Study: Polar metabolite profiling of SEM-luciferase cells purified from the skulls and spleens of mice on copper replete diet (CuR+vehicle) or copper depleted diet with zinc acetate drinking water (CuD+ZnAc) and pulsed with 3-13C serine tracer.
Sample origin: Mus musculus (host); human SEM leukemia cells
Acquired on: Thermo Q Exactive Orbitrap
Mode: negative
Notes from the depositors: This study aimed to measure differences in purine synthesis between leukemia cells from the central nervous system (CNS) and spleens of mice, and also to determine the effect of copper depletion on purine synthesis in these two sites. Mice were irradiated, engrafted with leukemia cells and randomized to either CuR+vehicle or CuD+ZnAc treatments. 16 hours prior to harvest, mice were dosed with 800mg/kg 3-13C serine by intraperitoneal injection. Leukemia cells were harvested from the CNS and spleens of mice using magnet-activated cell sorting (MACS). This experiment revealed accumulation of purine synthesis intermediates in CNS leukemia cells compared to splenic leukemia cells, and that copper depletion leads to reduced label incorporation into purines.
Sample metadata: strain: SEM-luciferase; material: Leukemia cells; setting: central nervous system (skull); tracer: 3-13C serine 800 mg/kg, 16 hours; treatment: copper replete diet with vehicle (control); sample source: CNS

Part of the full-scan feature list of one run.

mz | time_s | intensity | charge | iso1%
512.993 | 475 | 6.5e5 | - | -
279.054 | 475 | 5.4e5 | - | -
333.048 | 475 | 4.6e5 | - | -
202.030 | 475 | 3.2e5 | - | -
513.095 | 475 | 3.1e5 | - | -
171.007 | 476 | 3.8e6 | - | -
432.026 | 476 | 3.7e6 | 1 | 16
249.026 | 476 | 3.5e6 | - | -
138.015 | 476 | 1.5e6 | - | -
430.010 | 476 | 1.5e6 | - | -
350.063 | 476 | 1.2e6 | - | -
448.021 | 476 | 1.2e6 | - | -
281.471 | 476 | 7.3e5 | - | -
100.004 | 476 | 7.3e5 | - | -
340.205 | 476 | 4.8e5 | - | -
92.048 | 476 | 4.2e5 | - | -
369.029 | 476 | 4.0e5 | - | -
490.149 | 476 | 3.3e5 | - | -
296.990 | 476 | 3.3e5 | - | -
128.011 | 476 | 2.8e5 | - | -
109.030 | 476 | 2.6e5 | - | -
318.097 | 477 | 2.9e6 | - | -
218.031 | 477 | 1.3e6 | - | -
121.012 | 477 | 1.1e6 | - | -
165.002 | 477 | 1.1e6 | - | -
340.062 | 477 | 6.2e5 | - | -
178.993 | 477 | 5.2e5 | - | -
439.092 | 477 | 5.1e5 | - | -
277.975 | 477 | 4.2e5 | - | -
334.077 | 478 | 2.8e6 | - | -
170.009 | 478 | 1.8e6 | - | -
256.096 | 478 | 1.6e6 | - | -
134.047 | 478 | 1.2e6 | - | -
603.161 | 478 | 1.0e6 | - | -
295.886 | 478 | 7.6e5 | - | -
102.056 | 478 | 7.1e5 | - | -
512.105 | 478 | 5.9e5 | - | -
167.005 | 478 | 4.7e5 | - | -
144.031 | 478 | 3.9e5 | - | -
172.026 | 478 | 3.6e5 | - | -
404.016 | 480 | 1.7e6 | - | -
383.987 | 480 | 1.6e6 | - | -
197.022 | 480 | 9.9e5 | - | -
181.992 | 480 | 4.9e5 | - | -
250.029 | 480 | 4.3e5 | - | -
435.080 | 481 | 3.0e6 | 1 | 27
114.056 | 481 | 1.9e6 | - | -
383.048 | 481 | 1.7e6 | - | -
331.052 | 481 | 1.5e6 | - | -
116.036 | 481 | 7.9e5 | - | -
168.043 | 481 | 7.0e5 | - | -
249.062 | 481 | 6.9e5 | - | -
410.092 | 481 | 5.8e5 | - | -
303.466 | 481 | 5.0e5 | - | -
297.884 | 481 | 4.9e5 | - | -
157.124 | 481 | 4.8e5 | - | -
449.076 | 481 | 4.7e5 | - | -
556.096 | 481 | 4.5e5 | - | -
492.079 | 481 | 4.5e5 | - | -
151.527 | 481 | 4.0e5 | - | -
228.100 | 481 | 3.8e5 | - | -
136.993 | 481 | 3.5e5 | - | -
693.124 | 482 | 4.0e6 | 1 | 40
538.084 | 482 | 2.8e6 | 1 | 21
255.234 | 482 | 2.2e6 | - | -
232.984 | 482 | 2.1e6 | - | -
203.020 | 482 | 2.1e6 | - | -
335.063 | 482 | 1.3e6 | - | -
166.055 | 482 | 1.2e6 | - | -
283.265 | 482 | 1.2e6 | - | -
165.020 | 482 | 1.1e6 | - | -
544.071 | 482 | 1.1e6 | - | -
181.967 | 482 | 9.9e5 | - | -
368.039 | 482 | 9.2e5 | - | -
122.991 | 482 | 8.9e5 | - | -
461.076 | 482 | 7.9e5 | - | -
406.011 | 482 | 7.8e5 | - | -
349.043 | 482 | 7.3e5 | - | -
212.076 | 482 | 6.9e5 | - | -
85.005 | 482 | 6.4e5 | - | -
229.959 | 482 | 6.3e5 | - | -
76.970 | 482 | 5.7e5 | - | -
147.050 | 482 | 5.7e5 | - | -
700.121 | 482 | 5.5e5 | - | -
199.038 | 482 | 5.3e5 | - | -
78.959 | 482 | 5.0e5 | - | -
721.181 | 482 | 4.5e5 | - | -
152.036 | 482 | 4.3e5 | - | -
143.047 | 482 | 4.0e5 | - | -
164.072 | 482 | 3.6e5 | - | -
132.031 | 482 | 3.3e5 | - | -
698.084 | 483 | 2.6e6 | 1 | 33
80.965 | 483 | 1.9e6 | - | -
112.052 | 483 | 9.6e5 | - | -
116.072 | 483 | 9.6e5 | - | -
233.031 | 483 | 6.9e5 | - | -
381.112 | 484 | 2.2e6 | - | -
503.056 | 484 | 1.7e6 | - | -
138.986 | 484 | 1.6e6 | - | -
493.054 | 484 | 1.4e6 | - | -
350.976 | 484 | 1.1e6 | - | -
576.033 | 484 | 1.1e6 | - | -
478.070 | 484 | 9.5e5 | - | -
363.039 | 484 | 8.6e5 | - | -
803.154 | 484 | 8.0e5 | - | -
242.177 | 484 | 7.7e5 | - | -
506.097 | 484 | 7.3e5 | - | -
396.972 | 484 | 6.6e5 | - | -
381.050 | 484 | 6.2e5 | - | -
305.066 | 484 | 5.8e5 | - | -
205.160 | 484 | 5.3e5 | - | -
287.042 | 484 | 5.0e5 | - | -
221.082 | 484 | 3.9e5 | - | -
421.064 | 485 | 1.3e6 | - | -
285.990 | 485 | 9.4e5 | - | -
245.039 | 485 | 7.1e5 | - | -
521.081 | 485 | 6.9e5 | - | -
163.062 | 487 | 2.1e6 | - | -
127.052 | 487 | 2.0e6 | - | -
316.035 | 487 | 1.7e6 | - | -
429.050 | 487 | 8.3e5 | - | -
499.130 | 488 | 2.0e6 | - | -
110.991 | 488 | 1.5e6 | - | -
124.001 | 488 | 1.4e6 | - | -
393.050 | 488 | 1.4e6 | - | -
273.001 | 488 | 1.2e6 | - | -
323.026 | 488 | 1.1e6 | - | -
337.997 | 488 | 7.4e5 | - | -
119.035 | 489 | 3.9e6 | - | -
391.034 | 489 | 1.8e6 | - | -
912.136 | 489 | 1.7e6 | - | -
596.088 | 489 | 1.3e6 | - | -
135.946 | 489 | 1.2e6 | - | -
79.957 | 490 | 4.1e6 | - | -
963.154 | 490 | 2.2e6 | - | -
121.041 | 490 | 1.3e6 | - | -
571.000 | 490 | 1.3e6 | - | -
251.018 | 491 | 4.1e6 | - | -
550.069 | 491 | 3.7e6 | - | -
374.041 | 491 | 2.7e6 | - | -
626.066 | 491 | 2.4e6 | - | -
675.087 | 491 | 2.1e6 | - | -
124.012 | 492 | 4.4e6 | - | -
124.003 | 492 | 4.1e6 | - | -
86.001 | 492 | 2.6e6 | - | -
751.083 | 492 | 2.5e6 | - | -
874.100 | 492 | 2.2e6 | - | -
425.056 | 493 | 4.1e6 | - | -
625.071 | 493 | 2.3e6 | - | -
73.030 | 493 | 2.1e6 | - | -
353.994 | 493 | 1.7e6 | - | -
124.045 | 493 | 1.4e6 | - | -
125.005 | 495 | 2.8e6 | - | -
521.034 | 497 | 1.9e6 | - | -
218.067 | 498 | 4.0e6 | - | -
91.717 | 500 | 2.3e6 | - | -
86.001 | 503 | 4.2e6 | - | -
131.035 | 504 | 2.3e6 | - | -
454.158 | 507 | 3.4e6 | - | -
128.007 | 507 | 1.6e6 | - | -
72.993 | 507 | 1.3e6 | - | -
117.008 | 508 | 2.7e6 | - | -
375.004 | 508 | 2.4e6 | - | -
333.078 | 508 | 1.7e6 | - | -
195.052 | 509 | 3.5e6 | - | -
253.003 | 509 | 2.4e6 | - | -
351.080 | 509 | 2.4e6 | - | -
349.043 | 509 | 1.8e6 | - | -
161.046 | 512 | 3.4e6 | - | -
389.014 | 512 | 3.2e6 | - | -
324.095 | 513 | 4.6e6 | - | -
254.992 | 513 | 3.9e6 | - | -
131.047 | 513 | 2.6e6 | - | -
243.063 | 514 | 1.7e6 | - | -
85.030 | 515 | 4.6e6 | - | -
337.079 | 515 | 3.2e6 | - | -
454.047 | 515 | 1.4e6 | - | -
175.047 | 516 | 3.2e6 | - | -
665.120 | 516 | 3.2e6 | 1 | 33
630.081 | 516 | 2.2e6 | - | -
292.088 | 516 | 1.4e6 | - | -
245.031 | 516 | 1.3e6 | - | -
438.069 | 517 | 1.7e6 | - | -
732.142 | 517 | 1.4e6 | - | -
652.119 | 519 | 4.5e6 | 1 | 37
573.033 | 519 | 2.9e6 | - | -
321.048 | 519 | 2.7e6 | - | -
323.063 | 519 | 2.7e6 | - | -
848.190 | 519 | 2.6e6 | - | -
145.999 | 519 | 2.4e6 | - | -
864.167 | 519 | 2.2e6 | - | -
614.103 | 519 | 1.8e6 | - | -
661.112 | 519 | 1.6e6 | - | -
185.987 | 519 | 1.5e6 | - | -
710.159 | 519 | 1.5e6 | - | -
88.004 | 519 | 1.3e6 | - | -
893.227 | 520 | 4.2e6 | 1 | 37
688.133 | 520 | 2.7e6 | - | -
128.031 | 520 | 1.1e6 | - | -
461.076 | 520 | 1.1e6 | - | -
